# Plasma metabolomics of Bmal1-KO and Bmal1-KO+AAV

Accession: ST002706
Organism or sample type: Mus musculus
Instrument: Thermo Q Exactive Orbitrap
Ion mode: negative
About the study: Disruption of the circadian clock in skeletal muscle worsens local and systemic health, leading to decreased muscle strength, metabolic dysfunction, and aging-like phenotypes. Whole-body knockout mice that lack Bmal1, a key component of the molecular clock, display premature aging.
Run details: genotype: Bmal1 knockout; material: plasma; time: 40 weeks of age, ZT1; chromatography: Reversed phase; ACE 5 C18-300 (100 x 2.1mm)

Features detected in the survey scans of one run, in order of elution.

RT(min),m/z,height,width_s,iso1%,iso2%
2.79,300.016,1.2e5,4,13,-
2.79,255.989,2.2e5,4,8,5
2.79,190.072,1.0e5,5,-,-
2.84,158.925,2.1e5,6,-,-
2.84,128.072,1.5e5,4,7,-
2.84,155.082,1.4e5,4,9,-
2.87,201.038,2.2e5,17,7,-
2.88,202.108,5.2e5,6,10,-
2.88,360.127,2.9e5,5,15,3
2.88,174.002,1.1e5,17,-,-
2.89,287.041,8.8e4,5,14,-
2.90,224.999,1.1e5,19,-,-
2.91,137.036,3.5e5,4,7,-
2.91,222.044,1.4e5,5,-,-
2.94,96.969,1.5e5,53,-,-
2.94,206.972,9.5e4,49,-,-
2.95,147.066,2.4e5,6,11,-
2.97,248.060,9.1e4,4,12,-
3.02,357.055,5.6e5,5,13,-
3.02,347.109,1.1e5,5,19,-
3.02,306.058,8.9e4,5,12,-
3.02,281.035,5.5e5,5,12,3
3.02,334.097,1.7e5,5,21,-
3.02,411.115,1.0e5,4,-,-
3.03,111.020,3.0e5,5,5,-
3.03,379.037,3.0e5,5,14,-
3.03,167.046,2.6e5,5,8,-
3.03,200.056,1.3e5,4,10,-
3.03,280.042,1.8e5,5,-,-
3.04,359.109,9.7e4,5,-,-
3.07,137.035,9.1e4,5,8,-
3.08,207.931,1.5e5,48,-,-
3.10,160.044,1.5e5,5,-,-
3.11,204.124,1.0e5,6,12,-
3.13,227.078,3.1e5,4,10,-
3.13,353.049,1.7e5,5,15,2
3.15,147.066,2.1e5,6,8,-
3.15,245.114,9.1e4,6,11,-
3.17,130.087,7.5e5,7,7,-
3.17,360.127,3.7e5,6,15,3
3.17,189.088,1.3e5,5,8,-
3.18,118.992,9.0e4,9,-,-
3.18,206.007,1.5e5,5,8,-
3.18,162.982,1.1e5,9,-,-
3.19,138.020,6.2e5,4,7,-
3.19,229.032,1.0e5,5,9,-
3.19,227.054,1.8e5,9,-,-
3.20,251.015,1.2e5,10,9,-
3.21,167.035,5.3e5,5,9,1
3.24,167.021,3.0e5,1,-,-
3.24,217.029,3.0e5,1,-,-
3.24,172.998,1.3e5,7,-,-
3.24,213.017,1.2e5,1,-,-
3.24,269.087,9.3e4,1,-,-
3.24,116.043,2.7e5,11,-,-
3.25,183.027,6.3e5,11,-,-
3.28,238.093,9.2e4,5,-,-
3.30,190.928,3.0e5,47,-,-
3.31,150.983,1.2e5,48,-,-
3.32,147.066,5.5e5,5,7,-
3.32,215.053,1.3e5,5,-,-
3.37,180.052,1.0e5,4,3,-
3.38,172.061,1.6e5,5,-,-
3.42,174.077,2.3e5,5,8,-
3.42,255.064,1.7e5,5,11,30
3.43,242.943,1.3e5,47,-,-
3.43,158.978,3.6e5,49,-,-
3.44,146.938,3.0e5,48,-,-
3.45,248.960,1.6e5,56,-,-
3.48,201.038,3.1e5,2,4,-
3.48,174.002,1.6e5,3,-,-
3.48,224.999,1.3e5,24,-,-
3.48,146.983,1.0e5,50,-,-
3.48,292.080,2.1e5,1,-,-
3.49,316.041,3.9e5,11,-,-
3.50,265.044,3.2e5,9,11,-
3.50,197.031,2.0e5,5,8,-
3.50,125.036,1.3e5,4,-,-
3.50,167.021,2.1e5,2,-,-
3.50,236.079,1.4e5,5,-,-
3.51,359.098,3.5e5,5,18,-
3.51,252.087,2.3e5,4,-,-
3.51,378.096,1.3e5,3,20,26
3.52,130.087,5.6e5,6,7,-
3.52,240.022,2.3e5,8,-,-
3.52,294.047,1.2e5,9,-,-
3.52,477.109,1.0e5,6,28,-
3.52,150.056,3.6e5,5,-,-
3.52,405.102,3.5e5,7,-,-
3.52,148.040,1.0e5,4,-,-
3.53,179.021,6.3e5,4,-,-
3.53,202.108,6.0e5,6,-,-
3.53,586.177,4.1e5,6,-,-
3.53,254.074,2.6e5,9,-,-
3.53,367.160,1.6e5,4,17,-
3.53,119.050,1.4e5,5,8,-
3.53,461.065,1.0e5,6,-,-
3.53,238.025,7.1e5,8,-,-
3.53,110.970,1.9e5,14,-,-
3.53,180.316,1.2e5,1,-,-
3.53,400.099,1.2e5,6,-,-
3.53,580.161,1.1e5,4,-,-
3.53,163.040,3.5e5,5,11,-
3.53,202.048,1.5e5,9,-,-
3.53,179.813,1.0e5,3,-,-
3.54,390.145,1.7e5,6,16,-
3.54,204.981,1.5e5,5,-,-
3.54,399.096,5.7e5,6,-,-
3.54,310.024,2.9e5,9,-,-
3.54,445.093,1.8e5,6,27,8
3.54,216.043,1.7e5,5,-,-
3.54,263.077,1.2e5,6,-,-
3.54,276.054,1.1e5,8,-,-
3.54,185.083,1.0e5,6,-,-
3.54,182.071,6.4e5,6,10,-
3.54,237.091,4.9e5,5,-,-
3.54,226.072,2.1e5,6,-,-
3.54,587.180,1.2e5,5,-,-
3.55,196.061,5.2e5,5,-,-
3.55,212.056,3.9e5,5,13,-
3.55,162.023,2.9e5,5,15,-
3.55,242.067,1.8e5,5,-,-
3.55,200.965,3.1e5,20,-,-
3.55,451.110,2.1e5,7,22,-
3.55,96.960,1.8e5,1,-,-
3.55,206.049,1.5e5,4,-,-
3.55,172.061,2.7e5,6,9,-
3.57,325.996,1.4e5,9,-,-
3.57,249.057,4.9e5,10,-,-
3.57,160.007,3.1e5,4,7,5
3.57,96.969,1.9e5,3,-,-
3.57,292.086,2.0e5,5,17,-
3.57,117.019,1.8e5,7,-,-
3.59,441.080,8.8e4,8,21,-
3.59,96.960,1.9e5,141,-,-
3.60,263.023,6.9e5,4,28,5
3.60,145.051,5.3e5,5,7,-
3.62,102.019,2.6e5,5,-,-
3.62,238.986,1.4e5,3,6,-
3.64,292.080,1.7e5,3,-,-
3.65,146.983,8.5e4,65,-,-
3.65,201.038,2.3e5,6,6,-
3.65,174.002,1.3e5,14,-,-
3.65,287.090,9.8e4,7,14,37
3.66,341.145,9.8e4,4,15,-
3.67,297.119,5.5e5,5,14,-
3.70,317.087,3.3e5,5,15,3
3.71,146.938,2.9e5,161,-,-
3.71,307.059,8.7e4,5,16,31
3.73,144.066,2.5e5,7,7,-
3.77,224.999,1.1e5,49,7,-
3.80,157.012,7.8e5,92,5,-
3.80,160.061,1.7e5,5,7,-
3.85,326.110,1.9e5,5,14,4
3.92,147.066,1.1e5,12,-,-
3.93,188.986,1.9e5,7,8,5
3.94,87.008,5.5e5,142,-,-
3.95,281.025,9.6e4,5,-,-
3.95,213.038,5.8e5,6,8,2
3.95,127.040,2.9e5,5,7,-
3.95,257.064,1.5e5,5,-,-
4.00,222.096,1.4e5,5,14,-
4.00,117.056,2.5e5,6,5,-
4.00,396.093,1.3e5,6,22,4
4.01,279.995,4.1e5,6,-,-
4.02,219.077,2.0e5,5,-,-
4.07,210.038,1.1e5,5,11,-
4.07,144.066,8.6e4,5,-,-
4.08,142.051,7.5e5,6,7,-
4.14,143.035,1.7e5,6,6,-
4.16,207.931,1.6e5,160,-,-
4.18,297.119,9.6e4,6,-,-
4.23,317.051,1.3e5,6,-,-
4.26,396.093,1.3e5,6,20,-
4.34,253.030,8.9e4,6,-,-
4.35,185.043,6.4e5,6,7,1
4.35,229.069,1.2e5,6,10,-
4.37,260.023,4.6e5,6,-,-
4.53,188.093,1.9e5,6,11,-
4.56,212.054,3.5e5,7,-,-
4.61,297.119,3.0e5,6,13,3
4.61,238.021,1.5e5,6,9,10
4.69,201.038,2.4e5,17,8,-
4.71,178.978,4.1e5,162,-,-
4.71,204.124,1.1e5,9,-,-
4.71,206.972,9.9e4,162,-,-
4.71,316.101,1.8e5,10,-,-
4.72,248.114,1.9e5,9,-,-
4.72,144.103,2.6e5,9,-,-
4.73,188.093,2.6e5,9,9,-
4.73,127.001,1.5e5,10,4,-
4.75,317.099,6.0e5,8,15,3
4.75,142.051,5.2e5,6,7,-
4.75,111.020,1.3e5,7,-,-
4.76,265.041,1.8e5,7,-,-
4.76,341.060,1.3e5,8,14,-
4.78,263.044,5.4e5,7,-,-
4.83,150.983,1.2e5,159,-,-
4.86,190.928,3.1e5,160,-,-
4.87,146.961,8.7e4,161,-,-
4.92,235.926,9.4e4,159,-,-
4.93,158.978,3.7e5,161,-,-
4.99,199.022,1.2e5,7,9,-
4.99,174.002,9.0e4,22,-,-
5.03,198.936,1.7e5,161,-,-
5.04,90.027,1.3e5,26,-,-
5.05,242.943,1.4e5,158,-,-
5.15,127.040,1.1e5,7,-,-
5.23,229.069,1.7e5,7,9,-
5.23,253.030,1.4e5,7,10,-
5.23,202.033,1.2e5,8,-,-
5.23,257.100,2.4e5,5,12,2
5.24,175.014,1.0e5,7,7,33
5.26,197.057,1.1e5,7,-,-
5.47,203.056,1.5e5,7,10,-
5.53,90.027,1.3e5,50,-,-
5.63,185.043,2.9e5,7,7,1
5.72,177.077,3.5e5,6,9,-
5.73,235.082,2.3e5,7,11,1
5.78,265.093,9.5e4,5,-,-
5.83,202.072,9.2e4,5,10,-
5.84,138.056,9.4e4,5,9,-
5.91,72.992,1.2e5,5,-,-
5.93,286.093,2.0e5,3,13,-
5.94,145.051,1.6e5,6,8,-
5.95,218.997,1.9e5,6,8,-
5.98,102.956,3.0e5,158,-,-
5.98,104.954,9.9e4,158,-,-
5.98,92.928,8.5e4,1,-,-
5.99,273.145,1.4e5,3,14,-
6.00,188.093,2.8e5,4,9,-
6.00,185.043,4.5e5,8,7,-
6.00,87.045,1.1e5,4,-,-
6.02,267.096,1.8e5,3,12,2
6.03,267.073,2.3e5,2,12,-
6.03,188.986,1.3e5,6,-,-
6.03,268.049,1.1e5,3,14,-
6.03,88.004,1.2e5,13,-,-
6.05,72.992,1.2e5,11,-,-
6.06,248.960,1.9e5,158,-,-
6.07,234.041,8.7e4,5,-,-
6.08,248.005,9.4e4,4,12,9
6.09,324.072,7.8e5,3,16,3
6.09,392.060,9.9e4,3,19,-
6.14,173.082,9.2e4,3,-,-
6.15,257.079,2.7e5,2,11,-
6.15,303.083,1.5e5,2,12,-
6.15,215.103,1.3e5,4,10,-
6.15,208.065,9.7e4,3,-,-
6.15,218.997,3.0e5,4,9,5
6.15,375.140,1.9e5,2,17,-
6.15,351.119,8.6e4,3,17,-
6.16,71.050,1.6e5,4,3,-
6.16,177.011,9.9e4,4,5,-
6.17,253.030,4.4e5,5,9,2
6.17,87.045,2.5e5,4,-,-
6.17,247.013,1.7e5,4,10,-
6.17,229.069,3.6e5,5,10,-
6.17,175.014,3.1e5,5,-,-
6.17,202.033,2.2e5,6,-,-
6.18,323.134,1.1e5,2,12,-
6.20,396.032,9.3e4,2,12,-
6.20,128.035,5.0e5,3,5,-
6.21,244.026,2.3e5,3,10,6
6.21,188.093,2.3e5,3,8,-
6.21,326.051,1.6e5,3,13,-
6.23,131.035,7.3e5,9,6,-
6.24,180.973,3.3e5,158,3,-
6.25,224.999,9.7e4,5,-,-
6.26,276.085,1.4e5,2,-,-
6.27,257.078,1.9e5,2,14,12
6.27,295.103,2.1e5,2,11,-
6.27,218.013,1.7e5,3,11,-
6.27,162.023,1.3e5,5,-,-
6.28,181.036,1.1e5,2,-,-
6.28,309.119,9.3e4,2,-,-
6.28,203.002,6.7e5,3,8,5
6.28,113.024,4.1e5,4,6,-
6.28,299.068,2.7e5,3,10,4
6.28,103.003,1.1e5,42,-,-
6.28,224.027,1.5e5,5,-,-
6.28,262.002,1.5e5,4,-,-
6.28,570.212,1.2e5,4,32,-
6.28,127.040,1.1e5,3,-,-
6.28,329.087,1.1e5,3,-,-
6.28,248.115,9.6e4,4,-,-
6.29,100.004,2.2e5,74,-,-
6.29,260.059,1.9e5,4,19,-
6.29,84.009,1.6e5,79,-,-
6.29,163.850,1.1e5,3,-,-
6.29,130.014,1.0e5,60,-,-
6.29,238.079,8.0e5,4,-,-
6.29,300.046,7.7e5,6,-,-
6.29,419.120,5.4e5,4,22,-
6.29,169.088,3.9e5,3,-,-
6.29,357.152,3.0e5,3,-,-
6.29,689.286,2.8e5,4,40,-
6.29,413.102,2.5e5,4,22,-
6.29,345.129,2.0e5,3,16,-
6.29,215.103,1.9e5,3,-,-
6.29,464.203,1.6e5,2,25,-
6.29,96.969,1.6e5,10,-,-
6.29,397.125,1.5e5,3,-,-
6.29,72.992,1.4e5,30,-,-
6.29,153.065,1.3e5,3,-,-
6.29,72.008,1.2e5,3,-,-
6.29,718.238,1.0e5,3,48,-
6.29,425.139,9.2e4,3,-,-
6.30,222.030,4.6e5,5,12,-
6.30,117.019,4.4e5,4,7,-
6.30,247.075,3.2e5,3,11,-
6.30,329.151,2.3e5,3,21,-
6.30,429.074,1.5e5,4,31,12
6.30,470.078,1.0e5,4,32,-
6.30,712.219,3.3e5,3,44,12
6.30,210.077,1.5e5,4,-,-
6.30,163.857,8.5e4,4,-,-
6.30,294.029,4.9e5,6,-,-
6.30,180.066,4.3e5,3,11,-
6.30,248.033,2.6e5,4,-,-
6.30,214.072,2.5e5,3,13,-
6.30,196.061,1.8e5,3,-,-
6.31,564.192,5.8e5,4,32,9
6.31,206.997,4.1e5,3,-,-
6.31,445.119,3.1e5,4,28,-
6.31,162.056,1.4e5,4,-,-
6.31,301.049,1.1e5,6,-,-
6.31,487.107,1.5e5,5,21,-
6.31,220.065,1.4e5,2,-,-
6.31,344.135,3.2e5,4,-,-
6.31,164.290,1.6e5,3,-,-
6.31,236.092,1.2e5,3,-,-
6.31,92.007,9.1e4,10,-,-
6.32,249.049,2.2e5,6,13,-
6.32,234.064,1.3e5,5,-,-
6.32,278.052,1.6e5,6,24,-
6.32,310.002,1.4e5,7,16,-
6.33,232.118,4.7e5,2,10,-
6.33,159.066,9.3e4,6,-,-
6.33,333.107,8.8e4,2,22,-
6.33,187.061,2.0e5,2,-,-
6.33,368.033,1.8e5,7,-,-
6.33,173.046,1.1e5,6,-,-
6.33,362.016,8.8e4,7,-,-
6.34,315.083,5.7e5,2,12,2
6.34,434.156,3.5e5,2,23,6
6.34,142.087,3.0e5,3,8,-
6.34,269.078,2.6e5,2,10,-
6.34,137.035,2.3e5,2,8,-
6.34,305.054,1.7e5,2,-,-
6.35,169.098,2.6e5,3,-,-
6.35,383.070,1.3e5,2,16,-
6.35,466.171,7.1e5,2,26,6
6.35,344.040,1.4e5,2,13,-
6.36,236.056,1.4e5,3,15,-
6.36,471.198,1.3e5,2,-,-
6.36,90.027,1.2e5,9,-,-
6.37,87.008,5.2e5,72,3,-
6.37,391.124,4.5e5,3,18,5
6.38,301.093,5.4e5,3,14,2
6.38,96.960,9.0e4,11,-,-
6.38,415.085,2.6e5,4,17,5
6.38,88.004,1.8e5,32,-,-
6.38,186.077,1.4e5,3,9,-
6.38,203.056,1.1e5,3,9,-
6.39,141.019,2.8e5,3,5,-
6.39,209.007,8.7e4,3,5,-
6.39,179.035,1.8e5,4,-,-
6.40,361.064,1.2e5,2,12,11
6.40,362.085,9.3e4,3,18,-
6.41,96.969,1.3e5,20,-,-
6.41,210.077,2.9e5,3,11,-
6.41,236.093,2.7e5,4,14,-
6.41,394.111,1.8e5,4,17,-
6.43,207.931,1.2e5,77,-,-
6.43,215.032,8.8e4,16,-,-
6.46,146.939,2.2e5,85,-,-
6.46,288.052,8.5e4,3,12,-
6.47,220.065,5.3e5,3,9,4
6.47,198.936,1.2e5,85,-,-
6.47,257.078,6.3e5,3,10,2
6.47,285.061,5.6e5,3,14,3
6.47,303.083,1.8e5,3,15,-
6.47,293.054,1.2e5,3,-,-
6.47,171.066,1.2e5,5,8,-
6.48,202.018,4.4e5,4,9,5
6.48,159.066,1.4e5,3,6,-
6.48,116.072,1.2e5,4,8,-
6.48,90.027,1.2e5,7,-,-
6.48,159.077,9.5e4,3,8,-
6.48,190.928,2.2e5,85,-,-
6.49,315.072,7.6e5,3,15,3
6.49,383.059,9.4e4,3,13,-
6.50,301.056,1.7e5,2,14,-
6.50,156.067,1.4e5,3,11,-
6.50,175.061,9.0e4,3,11,-
6.51,188.093,1.4e5,3,7,-
6.52,178.978,3.9e5,87,-,-
6.52,292.086,1.8e5,2,13,4
6.53,201.038,9.7e4,14,-,-
